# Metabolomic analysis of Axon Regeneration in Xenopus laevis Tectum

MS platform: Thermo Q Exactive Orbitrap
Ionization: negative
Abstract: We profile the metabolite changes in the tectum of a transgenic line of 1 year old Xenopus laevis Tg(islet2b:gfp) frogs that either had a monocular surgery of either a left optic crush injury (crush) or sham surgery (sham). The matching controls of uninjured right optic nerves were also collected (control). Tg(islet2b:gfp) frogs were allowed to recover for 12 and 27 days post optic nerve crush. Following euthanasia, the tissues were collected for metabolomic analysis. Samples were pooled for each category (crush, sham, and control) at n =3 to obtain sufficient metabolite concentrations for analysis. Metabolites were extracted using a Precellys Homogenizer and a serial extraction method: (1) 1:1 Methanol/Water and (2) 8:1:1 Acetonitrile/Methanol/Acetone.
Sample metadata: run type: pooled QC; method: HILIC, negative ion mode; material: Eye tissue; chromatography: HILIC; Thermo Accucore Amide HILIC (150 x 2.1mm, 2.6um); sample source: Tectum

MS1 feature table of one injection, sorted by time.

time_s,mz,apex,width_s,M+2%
841,144.0343,2.8e3,9,-
841,96.9589,2.4e3,9,-
841,199.7991,1.9e3,14,-
841,126.9793,1.9e3,27,-
841,119.9928,1.6e3,10,-
841,333.7998,1.1e3,20,-
841,335.7968,9.8e2,46,-
841,270.9713,5.8e2,11,-
841,249.8923,5.2e2,21,-
842,221.8522,2.1e4,9,-
842,164.8354,2.0e4,9,-
842,180.9724,1.9e4,9,-
842,259.8164,1.9e4,9,-
842,188.8970,1.5e4,11,-
842,162.8416,1.5e4,7,-
842,127.0003,1.3e4,9,-
842,164.8387,1.3e4,9,-
842,203.7987,1.0e4,20,-
842,209.8334,8.1e3,14,-
842,163.8384,7.5e3,11,-
842,116.0028,7.4e3,20,-
842,166.8342,7.4e3,24,-
842,108.9008,6.8e3,9,-
842,439.6845,6.7e3,9,-
842,316.9481,5.1e3,7,-
842,117.9999,4.9e3,7,-
842,91.0006,4.8e3,12,-
842,166.8358,4.1e3,9,-
842,169.8732,4.0e3,22,-
842,158.8459,3.9e3,9,-
842,256.9943,3.7e3,11,-
842,261.8134,3.3e3,18,-
842,254.9972,3.2e3,22,-
842,231.9315,3.2e3,9,-
842,72.9418,2.4e3,9,-
842,467.7158,2.4e3,12,-
842,130.9555,2.2e3,15,-
842,186.8636,2.0e3,11,-
842,172.0834,1.8e3,14,-
842,231.9211,1.3e3,23,-
842,413.6502,1.3e3,15,-
842,189.9206,1.2e3,14,-
842,267.9531,1.2e3,25,-
842,116.9714,1.2e3,15,-
842,87.7114,1.1e3,17,-
842,210.0711,1.0e3,45,-
842,220.8141,9.1e2,34,-
842,155.9103,8.6e2,23,-
842,158.9778,8.2e2,19,-
845,197.8353,7.0e2,34,-
845,330.0521,6.6e2,29,-
847,237.8613,1.1e3,15,-
847,220.8564,7.7e2,19,-
847,247.8901,6.6e2,9,-
848,94.9893,9.1e3,8,-
848,105.0175,3.7e3,15,-
848,91.0046,3.3e3,15,-
850,87.7132,4.9e2,24,-
852,128.9586,2.2e4,8,-
852,164.8358,1.3e4,6,-
852,190.8940,1.2e4,14,-
852,116.9274,9.2e3,15,-
852,195.8051,2.9e3,14,-
852,339.2002,2.1e3,22,-
852,238.0930,1.9e3,44,-
852,244.0957,1.2e3,13,-
852,277.1308,1.1e3,21,-
852,226.9657,1.1e3,19,-
852,346.9378,1.0e3,17,-
852,148.9506,9.2e2,33,-
852,210.9313,9.0e2,54,-
852,206.8402,8.8e2,17,-
852,114.9335,8.2e2,18,-
852,135.0289,8.0e2,13,-
853,243.7552,1.0e3,52,-
853,163.8966,8.8e2,39,-
856,164.8353,2.4e4,7,-
856,123.9010,2.3e4,10,-
856,164.8387,2.2e4,7,-
856,248.9605,2.2e4,7,-
856,162.8416,2.1e4,11,-
856,196.8109,2.1e4,7,-
856,127.0002,2.0e4,7,-
856,421.2270,1.7e4,7,-
856,140.9118,1.7e4,12,-
856,119.0339,1.7e4,7,-
856,119.9459,1.7e4,7,-
856,190.8940,1.5e4,13,-
856,129.9748,1.5e4,8,-
856,167.9310,1.5e4,20,-
856,286.0812,1.4e4,44,-
856,182.0220,1.3e4,20,40
856,136.8610,1.3e4,7,-
856,142.9089,1.3e4,9,-
856,186.1031,1.3e4,9,-
856,223.8492,1.3e4,8,-
856,214.1346,1.1e4,13,-
856,146.9650,1.1e4,10,-
856,125.8992,9.8e3,7,-
856,197.8027,9.4e3,10,-
